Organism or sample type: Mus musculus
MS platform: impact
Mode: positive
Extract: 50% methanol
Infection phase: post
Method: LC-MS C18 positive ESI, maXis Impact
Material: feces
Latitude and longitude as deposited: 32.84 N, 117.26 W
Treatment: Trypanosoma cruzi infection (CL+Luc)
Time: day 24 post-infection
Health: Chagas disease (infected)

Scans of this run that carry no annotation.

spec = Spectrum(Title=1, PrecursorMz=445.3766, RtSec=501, ms2=[(109.1063, 108), (149.1008, 199), (149.1364, 90), (165.0957, 1000), (166.0991, 100), (177.0986, 169), (205.1273, 210), (219.1392, 88), (231.1431, 146), (427.3594, 104)])

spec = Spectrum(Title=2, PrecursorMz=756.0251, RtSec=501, ms2=[(108.0911, 300), (115.0807, 293), (117.0966, 1000), (157.1078, 309), (157.1283, 290), (175.1379, 941), (186.1288, 293), (233.1791, 349), (389.2535, 392), (752.5021, 317)])

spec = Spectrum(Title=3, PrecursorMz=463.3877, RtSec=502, ms2=[(149.1018, 104), (165.0961, 1000), (166.0988, 133), (177.0955, 110), (191.1115, 117), (203.1114, 85), (205.1257, 191), (231.1417, 82), (427.3588, 222), (428.3614, 82)])

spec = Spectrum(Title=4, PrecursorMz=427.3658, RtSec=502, ms2=[(135.0857, 52), (135.1211, 51), (149.1013, 128), (163.1165, 103), (165.0962, 1000), (166.1017, 99), (177.0960, 151), (191.1126, 135), (203.1092, 85), (205.1275, 135)])

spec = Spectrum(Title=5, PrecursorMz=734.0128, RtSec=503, ms2=[(103.0444, 394), (117.0964, 1000), (157.1086, 324), (157.1289, 447), (175.1372, 958), (186.1291, 323), (233.1797, 643), (306.2824, 373), (389.2543, 388), (637.3749, 319)])

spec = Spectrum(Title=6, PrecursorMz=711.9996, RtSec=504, ms2=[(103.0445, 266), (108.0924, 259), (117.0965, 1000), (175.1384, 849), (233.1801, 458), (389.2525, 270), (419.2289, 301), (447.2960, 322), (651.3937, 270), (709.4352, 301)])

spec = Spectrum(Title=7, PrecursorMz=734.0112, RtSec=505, ms2=[(103.0456, 305), (117.0967, 1000), (175.1378, 732), (186.1292, 292), (233.1782, 467), (306.2828, 761), (307.2864, 422), (637.3788, 299), (730.4882, 424), (730.9932, 378)])

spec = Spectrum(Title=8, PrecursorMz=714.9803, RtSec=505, ms2=[(103.0446, 442), (117.0960, 1000), (157.1265, 434), (175.1381, 982), (389.2542, 620), (419.2263, 528), (535.3110, 555), (593.3532, 530), (651.3931, 618), (709.4351, 694)])

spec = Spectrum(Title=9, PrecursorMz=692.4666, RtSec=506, ms2=[(103.0447, 671), (117.0969, 1000), (175.1383, 763), (375.2024, 343), (389.2538, 352), (433.2413, 504), (447.2953, 354), (491.2837, 461), (549.3223, 376), (607.3676, 376)])

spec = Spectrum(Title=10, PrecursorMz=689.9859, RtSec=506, ms2=[(103.0450, 360), (117.0971, 1000), (157.1093, 337), (157.1283, 328), (175.1380, 696), (233.1807, 423), (375.2011, 357), (433.2421, 360), (607.3687, 339), (665.4056, 340)])

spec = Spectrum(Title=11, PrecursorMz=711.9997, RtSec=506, ms2=[(115.0807, 278), (117.0960, 1000), (157.1274, 335), (175.1374, 603), (186.1282, 337), (233.1784, 301), (361.1894, 305), (419.2265, 319), (708.4771, 431), (709.4581, 498)])

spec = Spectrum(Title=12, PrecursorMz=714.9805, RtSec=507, ms2=[(103.0457, 246), (117.0971, 1000), (175.1378, 577), (233.1804, 245), (306.2819, 229), (361.1887, 238), (389.2545, 313), (447.2996, 224), (477.2694, 279), (709.4367, 517)])

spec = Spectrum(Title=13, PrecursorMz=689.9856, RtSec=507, ms2=[(99.0862, 336), (103.0445, 347), (115.0813, 291), (117.0967, 1000), (157.1286, 369), (175.1377, 836), (389.2561, 307), (433.2448, 268), (447.2947, 296), (491.2868, 374)])

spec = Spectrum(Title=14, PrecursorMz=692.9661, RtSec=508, ms2=[(115.0808, 93), (117.0965, 149), (157.1286, 72), (175.1386, 107), (389.2534, 69), (433.2464, 96), (447.2955, 72), (491.2881, 83), (607.3703, 75), (692.9558, 1000)])

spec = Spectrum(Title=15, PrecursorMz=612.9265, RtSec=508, ms2=[(117.0960, 182), (175.1358, 86), (313.2027, 76), (331.2100, 58), (389.2522, 92), (447.2974, 147), (505.3345, 95), (506.3380, 56), (563.3781, 57), (612.9186, 1000)])

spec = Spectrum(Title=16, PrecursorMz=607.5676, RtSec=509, ms2=[(109.1063, 101), (135.1223, 121), (149.1375, 123), (189.1683, 129), (203.1843, 116), (205.1996, 108), (257.2322, 132), (285.2619, 136), (369.3549, 1000), (370.3585, 323)])

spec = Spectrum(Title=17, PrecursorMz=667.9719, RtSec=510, ms2=[(117.0600, 262), (117.0967, 1000), (157.1261, 284), (175.1379, 793), (233.1779, 431), (447.2573, 302), (505.3004, 277), (621.3801, 282), (665.0927, 286), (665.4326, 338)])

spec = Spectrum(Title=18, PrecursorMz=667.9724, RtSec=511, ms2=[(117.0600, 308), (117.0967, 1000), (157.1275, 292), (175.1375, 646), (233.1791, 441), (389.2202, 326), (389.2553, 366), (505.3025, 301), (665.1021, 385), (665.4380, 302)])

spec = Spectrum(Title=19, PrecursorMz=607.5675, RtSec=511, ms2=[(135.1228, 130), (147.1220, 91), (163.1529, 90), (189.1680, 115), (203.1838, 126), (217.1978, 86), (257.2295, 155), (285.2629, 122), (369.3554, 1000), (370.3587, 267)])

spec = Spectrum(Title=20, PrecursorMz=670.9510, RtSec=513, ms2=[(117.0963, 84), (175.1382, 103), (447.2660, 61), (447.2881, 65), (505.2954, 57), (563.3553, 43), (621.3885, 51), (641.4384, 51), (669.4274, 48), (670.9415, 1000)])

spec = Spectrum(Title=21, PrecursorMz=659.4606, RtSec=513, ms2=[(99.0873, 388), (117.0603, 254), (117.0964, 1000), (157.1269, 319), (175.1379, 418), (233.1786, 295), (389.2197, 318), (447.2643, 260), (505.3029, 270), (563.3407, 243)])

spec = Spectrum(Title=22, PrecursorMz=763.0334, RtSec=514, ms2=[(99.0857, 333), (103.0450, 284), (115.0813, 270), (117.0963, 1000), (157.1094, 328), (157.1271, 350), (175.1373, 759), (233.1795, 319), (389.2544, 282), (447.2946, 243)])

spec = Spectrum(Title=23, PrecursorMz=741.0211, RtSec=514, ms2=[(87.0503, 223), (115.0806, 275), (117.0969, 798), (157.1271, 424), (175.1379, 1000), (233.1798, 535), (389.2516, 243), (447.2924, 230), (505.3340, 229), (709.4371, 289)])

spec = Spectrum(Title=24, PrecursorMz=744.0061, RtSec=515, ms2=[(87.0500, 293), (117.0969, 1000), (157.1284, 302), (175.1369, 495), (186.1296, 283), (233.1795, 274), (313.2014, 276), (389.2531, 327), (447.2939, 347), (709.4354, 307)])

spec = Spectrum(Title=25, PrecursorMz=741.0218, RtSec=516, ms2=[(103.0445, 343), (115.0814, 386), (117.0969, 1000), (157.1273, 429), (175.1378, 949), (186.1283, 311), (233.1796, 508), (389.2534, 329), (447.2985, 333), (709.4329, 383)])

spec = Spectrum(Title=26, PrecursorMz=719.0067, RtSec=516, ms2=[(103.0453, 303), (117.0964, 1000), (157.1096, 286), (157.1266, 338), (175.1372, 900), (233.1791, 536), (389.2553, 351), (433.2446, 281), (491.2858, 292), (665.4097, 354)])

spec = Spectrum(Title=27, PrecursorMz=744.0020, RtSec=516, ms2=[(99.0862, 485), (103.0433, 469), (117.0966, 1000), (157.1276, 596), (175.1384, 905), (389.2523, 549), (535.3094, 592), (593.3499, 510), (651.3986, 537), (709.4343, 617)])

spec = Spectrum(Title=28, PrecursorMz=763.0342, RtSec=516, ms2=[(87.0506, 327), (108.0918, 356), (115.0790, 405), (117.0959, 919), (157.1081, 332), (175.1387, 846), (389.2542, 342), (447.2981, 365), (759.5128, 1000), (760.0174, 454)])

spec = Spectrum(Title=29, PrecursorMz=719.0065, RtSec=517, ms2=[(99.0862, 330), (103.0448, 403), (117.0965, 1000), (175.1373, 686), (186.1281, 295), (233.1797, 388), (447.2955, 381), (491.2863, 319), (607.3661, 360), (665.4084, 380)])

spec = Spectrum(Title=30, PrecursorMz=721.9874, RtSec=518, ms2=[(99.0854, 410), (103.0448, 434), (117.0965, 1000), (157.1273, 458), (175.1378, 852), (389.2525, 488), (447.2923, 476), (491.2852, 471), (549.3271, 436), (607.3644, 388)])
